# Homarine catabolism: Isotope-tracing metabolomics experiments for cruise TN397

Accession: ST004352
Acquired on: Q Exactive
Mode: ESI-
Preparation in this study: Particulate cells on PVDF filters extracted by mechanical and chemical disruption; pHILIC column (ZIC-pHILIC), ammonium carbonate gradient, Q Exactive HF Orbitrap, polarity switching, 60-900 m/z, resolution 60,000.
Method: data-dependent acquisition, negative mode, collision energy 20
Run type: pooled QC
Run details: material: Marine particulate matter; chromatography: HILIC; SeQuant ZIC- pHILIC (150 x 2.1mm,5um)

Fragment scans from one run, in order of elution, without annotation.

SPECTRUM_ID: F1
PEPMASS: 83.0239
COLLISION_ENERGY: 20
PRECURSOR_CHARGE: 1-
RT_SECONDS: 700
peak_mz    RA
---------------------
83.0239    100
68.0005    2
65.0133    1
62.0496    1
71.0462    1
END

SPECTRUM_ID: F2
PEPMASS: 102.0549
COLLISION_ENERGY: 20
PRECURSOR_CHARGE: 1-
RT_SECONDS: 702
peak_mz    RA
---------------------
102.0550   100
64.4758    7
96.5859    6
73.0285    6
72.4173    6
80.1664    6
53.7109    5
END

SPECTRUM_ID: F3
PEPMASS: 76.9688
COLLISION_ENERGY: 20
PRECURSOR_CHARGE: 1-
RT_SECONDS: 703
peak_mz    RA
---------------------
76.9689    100
59.9661    4
59.9840    1
END

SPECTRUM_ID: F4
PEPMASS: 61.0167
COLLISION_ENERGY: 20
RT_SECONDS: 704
peak_mz    RA
---------------------
60.9919    100
60.9665    1
END

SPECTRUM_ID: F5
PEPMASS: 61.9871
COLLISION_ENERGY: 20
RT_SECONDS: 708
peak_mz    RA
---------------------
61.9872    100
61.9952    29
END

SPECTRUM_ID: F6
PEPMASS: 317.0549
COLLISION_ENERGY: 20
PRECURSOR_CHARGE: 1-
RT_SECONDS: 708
peak_mz    RA
---------------------
317.0550   100
225.0075   2
80.9641    1
203.0467   1
66.9142    1
99.8741    1
212.9340   1
127.0683   1
177.1582   1
77.9740    1
END

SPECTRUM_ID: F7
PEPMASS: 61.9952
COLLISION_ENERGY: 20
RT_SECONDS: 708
peak_mz    RA
---------------------
61.9872    100
61.9952    30
END

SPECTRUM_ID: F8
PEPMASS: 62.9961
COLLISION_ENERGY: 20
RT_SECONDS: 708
peak_mz    RA
---------------------
62.9962    100
END

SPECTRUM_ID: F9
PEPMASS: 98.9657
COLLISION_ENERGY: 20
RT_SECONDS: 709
peak_mz    RA
---------------------
55.3184    100
52.6513    94
51.8138    88
67.2792    84
68.2580    80
74.6531    80
79.2371    71
END

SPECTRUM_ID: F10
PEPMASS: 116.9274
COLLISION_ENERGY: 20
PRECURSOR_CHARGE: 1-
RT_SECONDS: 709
peak_mz    RA
---------------------
116.9275   100
99.9246    22
90.0086    2
73.0283    2
79.9505    1
86.9708    1
60.9209    1
END

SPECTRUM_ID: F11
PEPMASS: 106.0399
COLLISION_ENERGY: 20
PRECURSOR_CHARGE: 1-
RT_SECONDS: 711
peak_mz    RA
---------------------
106.0400   100
65.0133    18
64.0181    13
76.0227    1
79.0117    1
END

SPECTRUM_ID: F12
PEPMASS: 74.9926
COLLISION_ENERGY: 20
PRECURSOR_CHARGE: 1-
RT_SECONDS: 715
peak_mz    RA
---------------------
74.9926    100
59.9661    3
57.7909    1
END

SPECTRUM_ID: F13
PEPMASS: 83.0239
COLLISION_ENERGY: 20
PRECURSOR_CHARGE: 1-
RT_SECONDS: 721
peak_mz    RA
---------------------
83.0239    100
67.3780    2
64.8450    2
70.4582    2
62.2849    2
53.6259    2
END

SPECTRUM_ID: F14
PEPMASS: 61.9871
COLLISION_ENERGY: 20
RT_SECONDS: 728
peak_mz    RA
---------------------
61.9872    100
61.9952    23
END

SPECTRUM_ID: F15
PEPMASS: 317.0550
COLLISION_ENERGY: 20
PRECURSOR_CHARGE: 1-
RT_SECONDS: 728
peak_mz    RA
---------------------
317.0550   100
80.9641    2
225.0073   2
132.1283   1
140.1033   1
148.1674   1
END

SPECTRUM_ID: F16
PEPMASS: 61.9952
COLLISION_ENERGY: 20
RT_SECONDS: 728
peak_mz    RA
---------------------
61.9872    100
61.9952    23
END

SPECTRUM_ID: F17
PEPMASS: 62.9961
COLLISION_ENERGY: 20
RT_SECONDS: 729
peak_mz    RA
---------------------
62.9961    100
60.9919    1
54.9292    1
END

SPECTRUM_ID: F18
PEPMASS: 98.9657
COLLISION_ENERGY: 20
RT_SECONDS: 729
peak_mz    RA
---------------------
61.9443    100
END

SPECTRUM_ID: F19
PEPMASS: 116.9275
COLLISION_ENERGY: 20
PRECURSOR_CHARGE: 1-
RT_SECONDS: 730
peak_mz    RA
---------------------
116.9275   100
99.9247    25
73.0283    3
90.0087    2
53.9546    1
110.0707   1
END

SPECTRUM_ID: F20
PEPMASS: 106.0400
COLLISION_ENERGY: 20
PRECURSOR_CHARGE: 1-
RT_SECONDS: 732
peak_mz    RA
---------------------
106.0400   100
65.0133    17
64.0181    11
92.9788    1
END

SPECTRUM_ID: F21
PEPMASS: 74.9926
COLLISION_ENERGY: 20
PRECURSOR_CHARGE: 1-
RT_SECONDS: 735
peak_mz    RA
---------------------
74.9926    100
59.9661    3
60.0939    1
60.9617    1
END

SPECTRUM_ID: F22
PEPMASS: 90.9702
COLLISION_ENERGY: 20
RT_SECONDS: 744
peak_mz    RA
---------------------
90.9702    100
74.9896    80
50.0024    52
59.9660    8
64.0181    5
65.0133    4
58.0144    3
88.0106    3
END

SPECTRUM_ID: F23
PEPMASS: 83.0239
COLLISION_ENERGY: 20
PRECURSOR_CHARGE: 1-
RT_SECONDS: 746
peak_mz    RA
---------------------
83.0239    100
68.0003    3
65.0133    2
51.9359    1
END

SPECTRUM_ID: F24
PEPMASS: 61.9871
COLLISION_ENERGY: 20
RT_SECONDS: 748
peak_mz    RA
---------------------
61.9872    100
61.9952    19
END

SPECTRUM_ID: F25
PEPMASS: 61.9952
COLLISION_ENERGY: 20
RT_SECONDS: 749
peak_mz    RA
---------------------
61.9872    100
61.9952    20
END

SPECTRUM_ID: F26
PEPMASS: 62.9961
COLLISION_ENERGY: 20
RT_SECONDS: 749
peak_mz    RA
---------------------
62.9962    100
END

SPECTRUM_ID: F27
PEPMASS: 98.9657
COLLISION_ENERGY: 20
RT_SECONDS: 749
peak_mz    RA
---------------------
69.4299    100
75.9752    90
92.6439    85
68.5409    82
55.5071    81
END

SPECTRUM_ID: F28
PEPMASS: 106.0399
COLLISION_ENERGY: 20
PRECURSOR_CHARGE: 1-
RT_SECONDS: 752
peak_mz    RA
---------------------
106.0400   100
65.0133    18
64.0181    12
59.9954    2
79.0289    2
65.0462    1
85.9887    1
END

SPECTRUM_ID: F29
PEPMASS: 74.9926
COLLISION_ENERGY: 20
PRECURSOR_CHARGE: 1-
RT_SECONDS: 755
peak_mz    RA
---------------------
74.9926    100
59.9660    2
73.0701    1
73.0724    1
END

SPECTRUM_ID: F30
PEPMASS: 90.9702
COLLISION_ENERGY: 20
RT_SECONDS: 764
peak_mz    RA
---------------------
90.9702    100
74.9896    69
50.0024    41
59.9661    9
64.0180    5
END

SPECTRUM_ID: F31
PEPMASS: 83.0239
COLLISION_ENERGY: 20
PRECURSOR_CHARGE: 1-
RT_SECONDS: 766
peak_mz    RA
---------------------
83.0239    100
68.0004    2
60.0465    2
57.9572    2
52.0560    1
END

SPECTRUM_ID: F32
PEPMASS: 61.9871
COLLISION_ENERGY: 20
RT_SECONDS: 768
peak_mz    RA
---------------------
61.9872    100
61.9951    17
61.9619    1
END

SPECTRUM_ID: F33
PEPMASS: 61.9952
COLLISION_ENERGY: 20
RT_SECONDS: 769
peak_mz    RA
---------------------
61.9872    100
61.9952    18
END

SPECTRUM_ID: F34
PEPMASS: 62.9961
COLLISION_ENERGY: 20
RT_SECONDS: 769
peak_mz    RA
---------------------
62.9961    100
END

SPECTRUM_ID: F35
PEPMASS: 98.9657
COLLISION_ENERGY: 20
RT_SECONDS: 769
peak_mz    RA
---------------------
65.6857    100
81.1790    100
54.5350    94
68.6944    87
53.4074    86
69.9341    85
68.5589    84
70.2376    82
70.3433    80
61.7863    80
END

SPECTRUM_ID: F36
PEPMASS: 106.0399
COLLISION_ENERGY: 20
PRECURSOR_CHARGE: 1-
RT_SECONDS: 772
peak_mz    RA
---------------------
106.0400   100
65.0133    19
64.0181    14
59.9953    2
79.0290    1
53.9866    1
END

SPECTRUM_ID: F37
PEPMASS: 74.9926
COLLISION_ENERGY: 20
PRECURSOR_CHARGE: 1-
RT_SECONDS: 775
peak_mz    RA
---------------------
74.9926    100
59.9661    2
69.0498    1
END

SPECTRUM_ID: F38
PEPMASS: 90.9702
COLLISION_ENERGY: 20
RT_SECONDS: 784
peak_mz    RA
---------------------
90.9702    100
74.9896    75
50.0024    33
59.9661    7
64.0180    5
75.9611    3
59.0127    3
64.9982    3
END

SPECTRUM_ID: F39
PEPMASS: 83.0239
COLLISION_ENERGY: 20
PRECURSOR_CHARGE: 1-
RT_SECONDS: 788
peak_mz    RA
---------------------
83.0239    100
68.0005    2
63.9873    1
66.9933    1
51.0000    1
END

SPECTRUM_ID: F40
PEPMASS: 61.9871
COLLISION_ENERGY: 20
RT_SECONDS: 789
peak_mz    RA
---------------------
61.9872    100
61.9952    18
61.9609    1
END

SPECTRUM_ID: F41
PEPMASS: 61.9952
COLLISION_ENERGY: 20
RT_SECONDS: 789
peak_mz    RA
---------------------
61.9872    100
61.9952    19
END

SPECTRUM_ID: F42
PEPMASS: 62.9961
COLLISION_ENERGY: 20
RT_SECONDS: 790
peak_mz    RA
---------------------
62.9962    100
END

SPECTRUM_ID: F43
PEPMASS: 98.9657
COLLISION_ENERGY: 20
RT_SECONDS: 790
peak_mz    RA
---------------------
82.8741    100
87.0946    98
65.0274    87
64.9040    82
END

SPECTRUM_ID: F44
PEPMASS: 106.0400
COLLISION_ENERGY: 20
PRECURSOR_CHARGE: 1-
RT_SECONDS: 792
peak_mz    RA
---------------------
106.0400   100
65.0133    18
64.0181    12
59.9954    2
87.0903    1
END

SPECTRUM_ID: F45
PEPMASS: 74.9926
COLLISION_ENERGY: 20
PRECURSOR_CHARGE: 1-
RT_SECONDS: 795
peak_mz    RA
---------------------
74.9926    100
59.9661    1
53.9250    1
END

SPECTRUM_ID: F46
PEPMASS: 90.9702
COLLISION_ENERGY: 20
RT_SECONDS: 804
peak_mz    RA
---------------------
90.9702    100
74.9896    59
50.0024    27
59.9660    7
63.0106    3
64.0181    3
END

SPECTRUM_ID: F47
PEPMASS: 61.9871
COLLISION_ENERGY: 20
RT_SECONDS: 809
peak_mz    RA
---------------------
61.9872    100
61.9952    17
END

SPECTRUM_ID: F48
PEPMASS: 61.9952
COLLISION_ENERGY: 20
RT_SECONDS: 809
peak_mz    RA
---------------------
61.9872    100
61.9952    18
END

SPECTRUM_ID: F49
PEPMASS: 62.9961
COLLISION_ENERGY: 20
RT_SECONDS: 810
peak_mz    RA
---------------------
62.9962    100
63.0228    1
END

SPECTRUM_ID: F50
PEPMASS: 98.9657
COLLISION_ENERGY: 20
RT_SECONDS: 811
peak_mz    RA
---------------------
61.4819    100
55.6201    94
57.2995    94
56.9291    91
53.6779    85
END

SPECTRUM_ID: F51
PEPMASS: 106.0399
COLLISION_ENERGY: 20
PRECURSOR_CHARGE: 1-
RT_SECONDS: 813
peak_mz    RA
---------------------
106.0400   100
65.0133    17
64.0181    12
59.9953    3
88.9190    1
64.9307    1
END

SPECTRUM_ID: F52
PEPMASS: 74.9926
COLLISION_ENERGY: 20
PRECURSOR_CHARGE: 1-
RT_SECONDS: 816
peak_mz    RA
---------------------
74.9926    100
59.9661    1
51.9186    1
END

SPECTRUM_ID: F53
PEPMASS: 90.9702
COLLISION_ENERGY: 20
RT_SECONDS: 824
peak_mz    RA
---------------------
90.9702    100
74.9896    61
50.0024    25
59.9661    6
59.0126    2
END

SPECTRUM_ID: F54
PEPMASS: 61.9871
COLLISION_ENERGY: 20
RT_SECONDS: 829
peak_mz    RA
---------------------
61.9872    100
61.9952    18
61.9616    1
END

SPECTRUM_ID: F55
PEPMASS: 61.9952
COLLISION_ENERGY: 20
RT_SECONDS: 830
peak_mz    RA
---------------------
61.9872    100
61.9952    18
END

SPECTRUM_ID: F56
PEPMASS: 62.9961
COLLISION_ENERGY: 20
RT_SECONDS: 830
peak_mz    RA
---------------------
62.9961    100
END

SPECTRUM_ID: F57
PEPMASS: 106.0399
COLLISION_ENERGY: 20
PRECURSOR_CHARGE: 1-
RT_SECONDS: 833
peak_mz    RA
---------------------
106.0400   100
65.0133    22
64.0180    12
59.9953    2
79.0289    2
64.9933    2
END

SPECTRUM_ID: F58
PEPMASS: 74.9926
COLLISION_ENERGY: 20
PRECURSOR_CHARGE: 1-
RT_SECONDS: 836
peak_mz    RA
---------------------
74.9926    100
59.9661    2
END

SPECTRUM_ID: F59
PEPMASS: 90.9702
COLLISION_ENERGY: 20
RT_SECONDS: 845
peak_mz    RA
---------------------
90.9702    100
74.9896    51
50.0024    24
59.9661    6
64.0181    4
55.9598    2
63.8992    2
70.8893    2
END

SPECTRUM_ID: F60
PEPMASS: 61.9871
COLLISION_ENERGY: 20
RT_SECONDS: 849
peak_mz    RA
---------------------
61.9872    100
61.9952    18
END

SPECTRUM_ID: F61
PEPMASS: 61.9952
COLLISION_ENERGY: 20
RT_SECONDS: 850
peak_mz    RA
---------------------
61.9872    100
61.9952    17
END

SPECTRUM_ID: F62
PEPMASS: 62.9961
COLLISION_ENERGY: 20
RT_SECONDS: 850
peak_mz    RA
---------------------
62.9962    100
END

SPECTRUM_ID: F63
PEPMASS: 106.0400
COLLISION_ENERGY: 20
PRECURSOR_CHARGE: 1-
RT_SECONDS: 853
peak_mz    RA
---------------------
106.0400   100
65.0133    19
64.0181    15
56.9924    2
64.9096    1
END

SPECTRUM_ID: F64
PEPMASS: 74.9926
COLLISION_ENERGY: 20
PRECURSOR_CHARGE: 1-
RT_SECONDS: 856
peak_mz    RA
---------------------
74.9926    100
59.9661    2
57.8881    1
END

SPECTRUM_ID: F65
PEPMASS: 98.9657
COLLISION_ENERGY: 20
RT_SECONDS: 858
peak_mz    RA
---------------------
83.7924    100
90.7647    93
70.8966    84
54.6034    80
END

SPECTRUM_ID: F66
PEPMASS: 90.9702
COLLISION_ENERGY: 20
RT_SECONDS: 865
peak_mz    RA
---------------------
90.9702    100
74.9896    51
50.0024    19
59.9660    6
END

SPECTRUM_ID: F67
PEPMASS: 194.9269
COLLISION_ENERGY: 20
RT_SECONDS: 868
peak_mz    RA
---------------------
96.9590    100
194.9297   2
END

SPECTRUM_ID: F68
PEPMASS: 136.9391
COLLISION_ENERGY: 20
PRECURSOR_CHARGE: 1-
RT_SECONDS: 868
peak_mz    RA
---------------------
136.9391   100
71.0958    1
END

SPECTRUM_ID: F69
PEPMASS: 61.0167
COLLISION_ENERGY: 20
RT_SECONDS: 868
peak_mz    RA
---------------------
60.9919    100
60.9669    1
END

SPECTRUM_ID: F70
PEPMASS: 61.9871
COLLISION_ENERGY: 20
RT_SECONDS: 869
peak_mz    RA
---------------------
61.9872    100
61.9952    21
61.9622    1
END

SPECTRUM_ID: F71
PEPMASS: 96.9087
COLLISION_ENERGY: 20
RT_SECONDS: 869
peak_mz    RA
---------------------
79.9562    100
END

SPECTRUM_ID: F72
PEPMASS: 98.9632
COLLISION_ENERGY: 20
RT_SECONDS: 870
peak_mz    RA
---------------------
98.9629    100
81.9520    35
END

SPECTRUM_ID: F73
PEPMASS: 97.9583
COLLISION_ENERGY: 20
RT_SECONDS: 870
peak_mz    RA
---------------------
97.9583    100
80.9556    6
END

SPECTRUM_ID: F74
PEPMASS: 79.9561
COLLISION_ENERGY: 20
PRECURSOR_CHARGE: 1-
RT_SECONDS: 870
peak_mz    RA
---------------------
79.9562    100
END

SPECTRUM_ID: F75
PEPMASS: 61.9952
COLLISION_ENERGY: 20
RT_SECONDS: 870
peak_mz    RA
---------------------
61.9872    100
61.9952    23
61.9621    1
END

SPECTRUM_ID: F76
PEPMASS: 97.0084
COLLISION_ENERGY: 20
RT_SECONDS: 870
peak_mz    RA
---------------------
79.9562    100
END

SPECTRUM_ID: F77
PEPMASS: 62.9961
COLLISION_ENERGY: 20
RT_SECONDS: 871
peak_mz    RA
---------------------
62.9961    100
63.0225    1
END

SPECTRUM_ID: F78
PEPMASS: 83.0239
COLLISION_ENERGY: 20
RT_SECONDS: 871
peak_mz    RA
---------------------
83.0239    100
65.0134    4
58.1418    2
64.3150    2
74.2794    2
72.7193    2
52.3382    2
57.2665    2
END

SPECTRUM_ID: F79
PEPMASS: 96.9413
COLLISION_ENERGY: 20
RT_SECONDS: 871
peak_mz    RA
---------------------
79.9562    100
END

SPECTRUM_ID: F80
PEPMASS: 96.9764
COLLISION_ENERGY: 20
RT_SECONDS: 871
peak_mz    RA
---------------------
79.9562    100
END

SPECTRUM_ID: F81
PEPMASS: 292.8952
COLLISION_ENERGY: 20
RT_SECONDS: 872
peak_mz    RA
---------------------
96.9590    100
194.9272   70
219.0860   37
246.1711   10
94.9856    9
153.1421   9
184.0981   9
155.1879   9
97.0728    9
END

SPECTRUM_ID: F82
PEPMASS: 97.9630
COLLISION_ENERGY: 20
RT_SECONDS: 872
peak_mz    RA
---------------------
97.9630    100
80.9556    37
79.9563    3
END

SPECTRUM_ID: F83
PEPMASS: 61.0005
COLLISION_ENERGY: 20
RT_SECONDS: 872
peak_mz    RA
---------------------
60.9919    100
END

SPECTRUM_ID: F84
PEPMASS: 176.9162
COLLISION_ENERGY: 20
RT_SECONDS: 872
peak_mz    RA
---------------------
96.9590    100
176.9162   3
97.0395    3
END

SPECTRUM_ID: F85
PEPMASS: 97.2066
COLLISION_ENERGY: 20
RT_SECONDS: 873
peak_mz    RA
---------------------
79.9562    100
END

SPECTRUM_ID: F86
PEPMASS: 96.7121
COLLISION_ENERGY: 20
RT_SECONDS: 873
peak_mz    RA
---------------------
79.9563    100
END

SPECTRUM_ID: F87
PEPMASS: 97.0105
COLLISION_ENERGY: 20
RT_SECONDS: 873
peak_mz    RA
---------------------
79.9562    100
97.0084    8
END

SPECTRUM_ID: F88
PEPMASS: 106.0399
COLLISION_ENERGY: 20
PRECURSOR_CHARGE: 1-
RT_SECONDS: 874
peak_mz    RA
---------------------
106.0400   100
65.0133    22
64.0182    12
97.8754    3
79.9760    3
END

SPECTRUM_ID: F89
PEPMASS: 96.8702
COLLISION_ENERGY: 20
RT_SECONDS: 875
peak_mz    RA
---------------------
79.9562    100
END

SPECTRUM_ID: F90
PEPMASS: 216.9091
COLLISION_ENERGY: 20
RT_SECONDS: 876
peak_mz    RA
---------------------
96.9590    100
136.9391   64
END

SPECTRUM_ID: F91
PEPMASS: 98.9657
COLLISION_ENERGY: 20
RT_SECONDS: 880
peak_mz    RA
---------------------
98.9628    100
81.9520    37
END

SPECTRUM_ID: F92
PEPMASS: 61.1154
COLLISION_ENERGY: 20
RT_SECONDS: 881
peak_mz    RA
---------------------
60.9919    100
END

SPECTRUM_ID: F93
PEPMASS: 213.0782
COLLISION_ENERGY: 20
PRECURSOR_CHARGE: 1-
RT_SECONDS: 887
peak_mz    RA
---------------------
213.0783   100
64.9691    11
149.1156   10
63.9612    4
147.1001   4
148.1125   2
141.0002   1
93.0529    1
92.0494    1
126.9879   1
END

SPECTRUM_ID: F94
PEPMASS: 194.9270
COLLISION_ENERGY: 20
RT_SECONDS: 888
peak_mz    RA
---------------------
96.9590    100
194.9269   1
END

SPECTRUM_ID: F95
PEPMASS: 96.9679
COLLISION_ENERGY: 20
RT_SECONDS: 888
peak_mz    RA
---------------------
79.9562    100
END

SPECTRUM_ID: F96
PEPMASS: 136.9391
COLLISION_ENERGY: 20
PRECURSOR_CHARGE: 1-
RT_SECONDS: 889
peak_mz    RA
---------------------
136.9391   100
79.9562    1
END

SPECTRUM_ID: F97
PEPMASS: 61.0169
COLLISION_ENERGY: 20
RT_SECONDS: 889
peak_mz    RA
---------------------
60.9919    100
60.9665    1
61.0163    1
END

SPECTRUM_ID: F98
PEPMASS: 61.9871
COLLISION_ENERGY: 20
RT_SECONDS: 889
peak_mz    RA
---------------------
61.9872    100
61.9952    21
END

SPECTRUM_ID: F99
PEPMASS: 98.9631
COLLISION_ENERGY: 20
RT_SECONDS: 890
peak_mz    RA
---------------------
98.9629    100
81.9520    34
END

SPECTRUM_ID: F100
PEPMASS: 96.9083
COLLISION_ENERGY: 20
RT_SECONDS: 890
peak_mz    RA
---------------------
79.9562    100
END

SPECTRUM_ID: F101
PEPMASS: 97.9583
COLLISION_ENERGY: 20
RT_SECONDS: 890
peak_mz    RA
---------------------
97.9584    100
80.9556    6
END

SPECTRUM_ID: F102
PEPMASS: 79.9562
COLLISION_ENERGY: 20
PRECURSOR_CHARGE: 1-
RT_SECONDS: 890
peak_mz    RA
---------------------
79.9562    100
END

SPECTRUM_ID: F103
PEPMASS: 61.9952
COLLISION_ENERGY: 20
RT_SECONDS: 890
peak_mz    RA
---------------------
61.9872    100
61.9952    20
END

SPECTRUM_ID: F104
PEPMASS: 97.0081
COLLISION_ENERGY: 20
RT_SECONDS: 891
peak_mz    RA
---------------------
79.9562    100
END

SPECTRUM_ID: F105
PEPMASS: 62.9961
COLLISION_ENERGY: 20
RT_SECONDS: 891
peak_mz    RA
---------------------
62.9962    100
63.0226    1
62.9276    1
END

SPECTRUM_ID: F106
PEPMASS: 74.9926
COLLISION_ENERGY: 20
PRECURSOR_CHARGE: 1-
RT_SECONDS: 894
peak_mz    RA
---------------------
74.9926    100
59.9660    2
67.2173    2
72.2331    2
END

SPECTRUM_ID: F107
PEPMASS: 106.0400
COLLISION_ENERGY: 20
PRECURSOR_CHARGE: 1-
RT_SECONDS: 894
peak_mz    RA
---------------------
106.0400   100
65.0133    16
64.0181    15
57.9302    2
52.0304    2
END

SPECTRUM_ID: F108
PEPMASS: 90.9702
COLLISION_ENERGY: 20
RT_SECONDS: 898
peak_mz    RA
---------------------
90.9702    100
74.9896    72
50.0024    22
59.9660    6
69.9474    3
53.0556    3
66.0489    3
END

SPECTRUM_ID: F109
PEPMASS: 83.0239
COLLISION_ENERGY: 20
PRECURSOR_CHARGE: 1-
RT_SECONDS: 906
peak_mz    RA
---------------------
83.0239    100
68.0005    2
65.0133    2
57.8960    2
END

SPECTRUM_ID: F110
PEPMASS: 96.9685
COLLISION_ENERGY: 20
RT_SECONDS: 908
peak_mz    RA
---------------------
79.9562    100
78.9657    9
END

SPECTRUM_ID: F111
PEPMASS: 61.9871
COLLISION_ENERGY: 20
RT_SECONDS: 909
peak_mz    RA
---------------------
61.9872    100
61.9952    16
61.9615    1
END

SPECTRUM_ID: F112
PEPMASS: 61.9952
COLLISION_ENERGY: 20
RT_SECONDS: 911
peak_mz    RA
---------------------
61.9872    100
61.9951    18
END

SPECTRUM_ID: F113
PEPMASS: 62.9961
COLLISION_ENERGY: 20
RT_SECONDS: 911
peak_mz    RA
---------------------
62.9962    100
END

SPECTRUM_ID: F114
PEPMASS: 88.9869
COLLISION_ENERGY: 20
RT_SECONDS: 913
peak_mz    RA
---------------------
60.9919    100
88.9869    62
62.0025    14
60.0539    11
55.0706    11
55.9948    10
END

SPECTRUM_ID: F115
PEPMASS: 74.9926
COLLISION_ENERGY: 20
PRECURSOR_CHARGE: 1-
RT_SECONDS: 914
peak_mz    RA
---------------------
74.9926    100
59.9661    1
71.9517    1
END

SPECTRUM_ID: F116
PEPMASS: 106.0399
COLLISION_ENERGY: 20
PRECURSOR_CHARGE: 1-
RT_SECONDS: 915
peak_mz    RA
---------------------
106.0400   100
65.0133    18
64.0181    13
59.9954    1
76.9134    1
END

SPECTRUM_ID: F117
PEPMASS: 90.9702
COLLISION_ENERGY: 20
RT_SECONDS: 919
peak_mz    RA
---------------------
90.9703    100
74.9896    53
50.0024    28
59.9662    5
64.0181    4
65.0602    2
78.0714    2
END

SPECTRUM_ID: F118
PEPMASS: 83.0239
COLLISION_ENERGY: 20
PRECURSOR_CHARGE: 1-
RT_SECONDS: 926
peak_mz    RA
---------------------
83.0239    100
65.0133    4
68.0004    2
59.9889    1
END
